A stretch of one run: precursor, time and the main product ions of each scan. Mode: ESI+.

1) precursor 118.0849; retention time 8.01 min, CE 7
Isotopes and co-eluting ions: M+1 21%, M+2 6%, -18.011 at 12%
[
* 118.0847(100)
* 104.0578(5)
* 115.0536(2)
]

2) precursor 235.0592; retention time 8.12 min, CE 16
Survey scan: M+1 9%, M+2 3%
[
* 235.0585(100)
* 131.0492(9)
* 217.0479(7)
* 194.0774(4)
* 192.8903(3)
* 161.0433(3)
* 208.0128(1)
]

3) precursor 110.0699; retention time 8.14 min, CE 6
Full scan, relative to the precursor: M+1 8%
[
* 110.0702(100)
* 109.0738(8)
* 110.0374(5)
* 109.0982(3)
* 109.0363(3)
* 110.1136(1)
]

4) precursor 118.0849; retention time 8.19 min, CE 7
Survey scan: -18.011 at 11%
[
* 118.0847(100)
* 116.9980(5)
* 117.9963(3)
* 118.0296(2)
]

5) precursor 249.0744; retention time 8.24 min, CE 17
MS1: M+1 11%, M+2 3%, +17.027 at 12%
[
* 223.9739(100)
* 249.0735(86)
* 196.9637(22)
* 104.0590(19)
* 231.0632(18)
* 117.0680(16)
* 130.0744(15)
* 138.0985(14)
* 112.1098(12)
* 140.0908(10)
* 178.0479(10)
* 177.0742(10)
* 113.1029(10)
* 231.0950(8)
]

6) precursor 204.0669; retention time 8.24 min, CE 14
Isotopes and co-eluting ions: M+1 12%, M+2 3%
[
* 159.0446(100)
* 103.0195(67)
* 131.0139(55)
* 204.0672(46)
* 148.0402(14)
* 101.0145(12)
* 119.0139(11)
* 160.0475(10)
* 101.0025(10)
* 130.0303(9)
* 141.0358(8)
* 133.0301(7)
* 147.0462(7)
* 116.0151(7)
]

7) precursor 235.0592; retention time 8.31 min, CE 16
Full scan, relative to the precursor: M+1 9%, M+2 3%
[
* 235.0582(100)
* 107.0894(10)
* 111.0866(7)
* 217.0617(6)
* 145.0723(5)
* 177.0594(3)
* 166.1346(2)
* 102.0523(2)
* 102.0919(1)
]

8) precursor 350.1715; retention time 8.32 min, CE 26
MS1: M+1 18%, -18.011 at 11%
[
* 350.1715(100)
* 265.1184(63)
* 279.1325(48)
* 135.0098(12)
* 316.1683(12)
* 212.1602(9)
* 159.0457(7)
* 150.0772(6)
* 143.0809(6)
* 247.1084(6)
* 141.1020(5)
* 110.0968(5)
* 214.1524(5)
* 266.1021(5)
]

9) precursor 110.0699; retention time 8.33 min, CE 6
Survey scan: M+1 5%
[
* 110.0699(100)
* 110.0936(5)
]

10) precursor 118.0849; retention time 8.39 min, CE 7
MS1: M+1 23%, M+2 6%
[
* 118.0846(100)
* 103.0543(5)
* 102.0338(3)
* 101.0390(2)
]

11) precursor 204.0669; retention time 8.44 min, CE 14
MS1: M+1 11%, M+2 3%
[
* 159.0453(100)
* 103.0196(93)
* 131.0140(86)
* 204.0667(77)
* 101.0164(27)
* 141.0343(25)
* 160.0462(15)
* 148.0425(14)
* 121.0299(13)
* 132.0140(12)
* 115.0184(10)
* 149.0234(10)
* 187.0487(10)
* 104.0161(9)
]

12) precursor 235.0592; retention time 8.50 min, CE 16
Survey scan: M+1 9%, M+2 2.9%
[
* 235.0580(100)
* 145.0979(7)
* 125.0710(5)
* 109.0448(4)
* 164.9637(3)
* 194.9806(3)
]

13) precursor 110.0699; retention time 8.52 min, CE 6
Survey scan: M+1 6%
[
* 110.0693(100)
]

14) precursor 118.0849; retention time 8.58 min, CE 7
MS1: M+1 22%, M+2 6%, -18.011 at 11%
[
* 118.0846(100)
* 100.0214(1)
]

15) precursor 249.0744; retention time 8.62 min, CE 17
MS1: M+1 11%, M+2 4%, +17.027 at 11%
[
* 249.0730(100)
* 223.9744(77)
* 196.9646(20)
* 140.1050(17)
* 159.0564(16)
* 158.1321(14)
* 191.0903(11)
* 231.0598(11)
* 136.0569(10)
* 230.9362(10)
* 132.0437(9)
* 160.0416(9)
* 240.1022(9)
* 207.0771(9)
]

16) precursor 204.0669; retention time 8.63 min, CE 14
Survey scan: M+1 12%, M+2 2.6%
[
* 159.0452(100)
* 103.0195(45)
* 204.0668(44)
* 131.0141(30)
* 101.0154(11)
* 160.0465(10)
* 176.0724(8)
* 147.0444(8)
* 116.9967(8)
* 141.0464(7)
* 162.0045(6)
* 141.0334(6)
* 149.0212(6)
* 132.0108(5)
]

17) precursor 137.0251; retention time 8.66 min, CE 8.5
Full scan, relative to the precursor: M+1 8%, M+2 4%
[
* 137.0249(100)
* 121.0377(15)
* 117.9974(10)
* 119.0144(9)
* 120.0145(9)
* 120.0473(6)
* 109.0479(4)
* 119.0573(3)
* 105.9994(3)
* 134.9934(2)
* 109.0145(2)
]

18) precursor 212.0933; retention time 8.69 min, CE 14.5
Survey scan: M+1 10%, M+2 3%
[
* 176.0709(100)
* 121.0297(21)
* 212.0950(18)
* 147.0461(11)
* 123.0075(11)
* 177.0734(8)
* 159.0475(5)
* 158.0612(5)
* 167.0604(4)
* 120.0130(4)
]

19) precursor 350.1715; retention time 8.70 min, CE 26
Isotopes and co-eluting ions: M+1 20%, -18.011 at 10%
[
* 350.1710(100)
* 265.1198(57)
* 279.1360(41)
* 266.1020(11)
* 141.0986(11)
* 121.0294(10)
* 202.0514(8)
* 238.1089(8)
* 202.0900(7)
* 135.0061(7)
* 212.1601(7)
* 155.1099(7)
* 100.0731(5)
* 245.1297(5)
]

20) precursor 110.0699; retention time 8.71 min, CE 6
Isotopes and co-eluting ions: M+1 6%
[
* 110.0696(100)
* 110.3338(1)
* 109.0764(1)
]

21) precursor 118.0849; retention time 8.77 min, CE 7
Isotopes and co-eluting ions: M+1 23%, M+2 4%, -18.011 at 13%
[
* 118.0845(100)
* 115.0510(5)
* 102.0356(3)
]

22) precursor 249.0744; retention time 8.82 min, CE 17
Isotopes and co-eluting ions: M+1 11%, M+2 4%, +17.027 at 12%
[
* 223.9732(100)
* 249.0733(91)
* 231.0637(29)
* 133.0622(15)
* 104.0179(15)
* 196.9651(14)
* 161.0389(12)
* 233.0900(12)
* 172.1131(12)
* 233.0749(11)
* 230.0957(9)
* 187.7866(9)
* 111.0897(9)
* 207.0692(7)
]

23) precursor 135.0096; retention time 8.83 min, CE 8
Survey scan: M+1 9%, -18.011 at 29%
[
* 135.0085(100)
* 119.0343(18)
* 107.0129(6)
* 120.0435(5)
* 117.0007(4)
* 108.0874(3)
* 106.9963(2)
* 103.9548(2)
* 106.0736(1)
* 120.0778(1)
]

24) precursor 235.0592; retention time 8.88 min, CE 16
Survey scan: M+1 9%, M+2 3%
[
* 235.0591(100)
* 191.0807(4)
* 181.1375(4)
* 166.1345(4)
* 217.0497(3)
* 190.0378(3)
* 151.1071(3)
* 133.0179(3)
* 198.1250(3)
* 147.0504(2)
* 157.0945(1)
* 159.0330(1)
]

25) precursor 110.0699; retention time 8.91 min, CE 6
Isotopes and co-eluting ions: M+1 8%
[
* 110.0700(100)
* 110.0937(3)
* 110.1973(1)
* 110.1081(1)
]

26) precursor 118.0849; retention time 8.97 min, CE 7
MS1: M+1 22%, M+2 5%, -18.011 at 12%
[
* 118.0845(100)
* 103.0513(2)
]

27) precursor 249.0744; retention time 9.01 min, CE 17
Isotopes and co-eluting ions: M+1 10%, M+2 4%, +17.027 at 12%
[
* 223.9758(100)
* 249.0749(76)
* 137.0646(12)
* 191.9399(11)
* 141.1079(9)
* 193.1225(7)
* 105.0335(7)
* 232.0702(6)
* 231.0632(5)
* 132.0627(5)
* 110.0643(5)
* 233.0793(4)
]

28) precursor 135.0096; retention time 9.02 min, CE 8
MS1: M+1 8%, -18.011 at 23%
[
* 135.0098(100)
* 107.0134(11)
* 108.0178(9)
* 105.9995(5)
* 119.0315(5)
* 105.0013(5)
* 119.9839(4)
* 107.0598(4)
* 103.9548(3)
* 108.0422(1)
]

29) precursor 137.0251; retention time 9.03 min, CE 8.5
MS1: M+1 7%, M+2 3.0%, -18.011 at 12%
[
* 137.0251(100)
* 119.0131(16)
* 119.0345(10)
* 109.0091(8)
* 106.9947(6)
* 107.0585(5)
* 121.0376(5)
* 135.0098(3)
* 120.0437(3)
* 111.0878(2)
* 120.9970(2)
* 107.0706(1)
]

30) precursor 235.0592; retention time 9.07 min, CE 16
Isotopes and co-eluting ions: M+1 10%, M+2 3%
[
* 235.0574(100)
* 217.0489(14)
* 160.0565(5)
* 126.0973(5)
* 159.0431(4)
* 176.1199(4)
* 164.1018(4)
* 106.0826(3)
* 102.0919(3)
* 117.0002(2)
* 117.0342(2)
* 141.0360(1)
* 217.0830(1)
]

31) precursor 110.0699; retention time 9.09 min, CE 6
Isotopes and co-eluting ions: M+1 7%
[
* 110.0696(100)
* 110.1128(5)
* 109.0763(2)
]

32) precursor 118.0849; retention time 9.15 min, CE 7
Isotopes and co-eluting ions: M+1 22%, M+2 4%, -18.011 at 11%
[
* 118.0848(100)
* 103.0513(9)
* 101.0038(4)
]

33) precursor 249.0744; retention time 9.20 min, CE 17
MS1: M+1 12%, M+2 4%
[
* 223.9740(100)
* 249.0731(49)
* 196.9645(15)
* 111.0530(7)
]

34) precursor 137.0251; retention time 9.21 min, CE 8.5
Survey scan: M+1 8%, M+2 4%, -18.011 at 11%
[
* 137.0246(100)
* 119.0149(22)
* 119.0307(12)
* 108.0423(3)
* 106.9913(3)
* 111.0530(3)
* 120.0473(2)
* 121.0384(2)
* 109.0256(2)
* 109.0727(2)
* 120.0091(2)
* 133.9590(2)
* 108.0132(1)
]

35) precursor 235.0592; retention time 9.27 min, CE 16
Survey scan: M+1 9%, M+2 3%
[
* 235.0587(100)
* 136.9302(11)
* 121.0146(5)
* 102.0919(4)
* 218.9147(4)
* 188.0741(1)
]

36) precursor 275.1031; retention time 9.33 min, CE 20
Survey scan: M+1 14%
[
* 159.0446(100)
* 275.1029(69)
* 204.0658(48)
* 229.0988(33)
* 257.0924(33)
* 103.0193(33)
* 131.0134(26)
* 101.0717(26)
* 258.0952(13)
* 176.0734(12)
* 256.2634(9)
* 158.0603(8)
* 230.0799(8)
* 109.0738(7)
]

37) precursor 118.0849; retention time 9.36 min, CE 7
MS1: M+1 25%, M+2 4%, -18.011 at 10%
[
* 118.0847(100)
* 100.0223(3)
]

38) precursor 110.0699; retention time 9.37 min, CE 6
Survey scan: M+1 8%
[
* 110.0698(100)
* 109.0494(9)
* 109.0727(6)
* 110.0917(4)
* 110.0331(3)
]

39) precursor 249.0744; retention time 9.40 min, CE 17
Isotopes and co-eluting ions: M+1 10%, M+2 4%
[
* 223.9741(100)
* 249.0754(40)
* 196.9641(23)
* 104.1066(13)
* 233.0942(7)
* 232.0755(6)
* 133.0300(5)
* 106.0858(5)
* 135.0903(5)
* 164.1161(5)
* 112.1089(5)
* 159.0474(4)
]

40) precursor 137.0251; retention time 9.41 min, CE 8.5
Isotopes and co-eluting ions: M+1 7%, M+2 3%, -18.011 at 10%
[
* 137.0244(100)
* 121.0377(11)
* 119.0141(9)
* 108.0088(6)
* 125.0936(4)
* 110.0679(4)
* 107.0129(4)
* 120.0206(3)
* 109.0763(2)
* 120.0471(2)
]

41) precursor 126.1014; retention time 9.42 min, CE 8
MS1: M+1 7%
[
* 126.1012(100)
* 111.0236(1)
]

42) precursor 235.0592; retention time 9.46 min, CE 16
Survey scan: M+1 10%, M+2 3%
[
* 235.0594(100)
* 104.0861(11)
* 217.0483(10)
* 108.0779(9)
* 219.0647(9)
* 152.0804(8)
* 207.1138(7)
* 102.0532(7)
* 217.1908(5)
* 102.0954(4)
]

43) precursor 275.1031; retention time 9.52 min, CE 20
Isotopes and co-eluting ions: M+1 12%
[
* 159.0447(100)
* 204.0673(63)
* 275.1037(53)
* 229.0992(36)
* 131.0147(36)
* 257.0936(29)
* 230.0796(17)
* 103.0220(14)
* 205.0678(14)
* 148.0407(13)
* 201.1069(11)
* 176.0721(10)
* 177.0706(9)
* 141.0356(9)
]

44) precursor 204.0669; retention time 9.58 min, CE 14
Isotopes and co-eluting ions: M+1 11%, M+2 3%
[
* 103.0198(100)
* 159.0448(90)
* 204.0665(47)
* 131.0139(37)
* 141.0350(24)
* 176.0702(11)
* 160.0467(10)
* 116.0570(8)
* 117.0353(7)
* 158.0609(7)
* 148.0482(7)
* 147.0463(5)
* 101.0146(5)
* 130.0290(5)
]

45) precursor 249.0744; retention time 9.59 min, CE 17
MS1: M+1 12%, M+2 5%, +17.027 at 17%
[
* 223.9753(100)
* 249.0734(36)
* 196.9640(21)
* 240.1352(10)
* 204.0462(7)
* 175.0365(6)
* 171.1089(5)
* 177.0985(5)
* 122.1051(4)
]

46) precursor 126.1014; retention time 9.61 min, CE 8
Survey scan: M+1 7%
[
* 126.1014(100)
* 124.0874(3)
* 109.0363(2)
]

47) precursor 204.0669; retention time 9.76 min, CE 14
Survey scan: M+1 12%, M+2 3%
[
* 159.0447(100)
* 131.0141(60)
* 103.0198(58)
* 204.0667(49)
* 141.0355(27)
* 176.0694(19)
* 160.0502(18)
* 149.0253(12)
* 133.0291(10)
* 147.0470(8)
* 148.0492(7)
* 158.0616(5)
* 104.9987(5)
* 101.0038(5)
]

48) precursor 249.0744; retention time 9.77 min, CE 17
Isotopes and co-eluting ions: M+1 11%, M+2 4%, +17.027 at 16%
[
* 223.9737(100)
* 249.0750(60)
* 196.9652(17)
* 103.0374(7)
* 221.1047(7)
* 233.0952(6)
* 156.0618(6)
* 159.0433(5)
* 119.0823(5)
* 155.1147(4)
]

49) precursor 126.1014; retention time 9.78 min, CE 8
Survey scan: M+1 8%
[
* 126.1013(100)
* 126.0657(3)
* 126.0520(2)
* 125.0903(1)
]

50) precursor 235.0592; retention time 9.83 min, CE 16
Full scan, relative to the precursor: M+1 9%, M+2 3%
[
* 235.0590(100)
* 132.0638(15)
* 159.0254(9)
* 217.0471(6)
* 134.9934(1)
]

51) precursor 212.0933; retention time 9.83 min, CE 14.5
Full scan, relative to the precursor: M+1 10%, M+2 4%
[
* 176.0720(100)
* 212.0934(40)
* 177.0745(31)
* 158.0634(14)
* 147.0429(12)
* 142.0973(11)
* 121.0312(10)
* 135.0103(10)
* 126.1020(8)
* 119.0120(6)
* 169.1392(6)
* 122.0320(5)
* 129.0355(4)
* 127.0825(4)
]

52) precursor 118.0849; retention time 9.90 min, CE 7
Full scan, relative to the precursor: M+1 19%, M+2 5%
[
* 118.0851(100)
* 102.0326(4)
]

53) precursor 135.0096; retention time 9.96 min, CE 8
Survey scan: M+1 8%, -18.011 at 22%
[
* 135.0101(100)
* 104.9979(10)
* 119.0155(9)
* 107.0130(8)
* 119.0316(8)
* 106.9949(3)
* 108.0133(3)
* 116.9952(2)
* 117.0319(2)
]

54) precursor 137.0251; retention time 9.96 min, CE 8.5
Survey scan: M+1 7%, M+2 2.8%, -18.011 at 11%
[
* 137.0246(100)
* 119.0142(18)
* 121.0373(8)
* 123.0504(8)
* 119.0332(6)
* 120.0372(5)
* 102.0354(5)
* 120.0189(4)
* 106.9949(2)
* 122.0714(2)
]

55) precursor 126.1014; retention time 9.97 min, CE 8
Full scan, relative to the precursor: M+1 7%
[
* 126.1011(100)
* 125.0687(4)
* 125.1058(3)
]

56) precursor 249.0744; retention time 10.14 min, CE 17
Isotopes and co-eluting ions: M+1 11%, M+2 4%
[
* 223.9730(100)
* 249.0741(61)
* 142.0836(10)
* 232.0726(9)
* 233.0900(9)
* 231.0590(7)
* 196.9619(7)
* 207.0630(6)
* 233.1370(6)
* 147.0391(4)
* 230.0955(4)
]

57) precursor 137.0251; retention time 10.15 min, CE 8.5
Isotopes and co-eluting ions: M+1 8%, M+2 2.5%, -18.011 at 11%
[
* 137.0245(100)
* 119.0154(25)
* 120.9955(4)
* 121.0376(3)
* 119.0346(3)
* 106.0030(2)
]

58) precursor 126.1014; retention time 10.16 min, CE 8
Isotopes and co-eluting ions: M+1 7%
[
* 126.1018(100)
* 111.0537(3)
* 124.0839(3)
* 111.0200(3)
* 112.0983(1)
]

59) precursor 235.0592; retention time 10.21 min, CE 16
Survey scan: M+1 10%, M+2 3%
[
* 235.0586(100)
* 164.9649(8)
* 160.0540(3)
* 217.0522(3)
]

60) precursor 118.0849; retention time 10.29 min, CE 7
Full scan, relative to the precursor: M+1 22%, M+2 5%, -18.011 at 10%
[
* 118.0846(100)
* 103.0519(3)
]

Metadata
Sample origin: Homo sapiens
Instrument: Agilent 6550 QTOF
Material: follicular fluid
Method: HILIC positive mode
Sample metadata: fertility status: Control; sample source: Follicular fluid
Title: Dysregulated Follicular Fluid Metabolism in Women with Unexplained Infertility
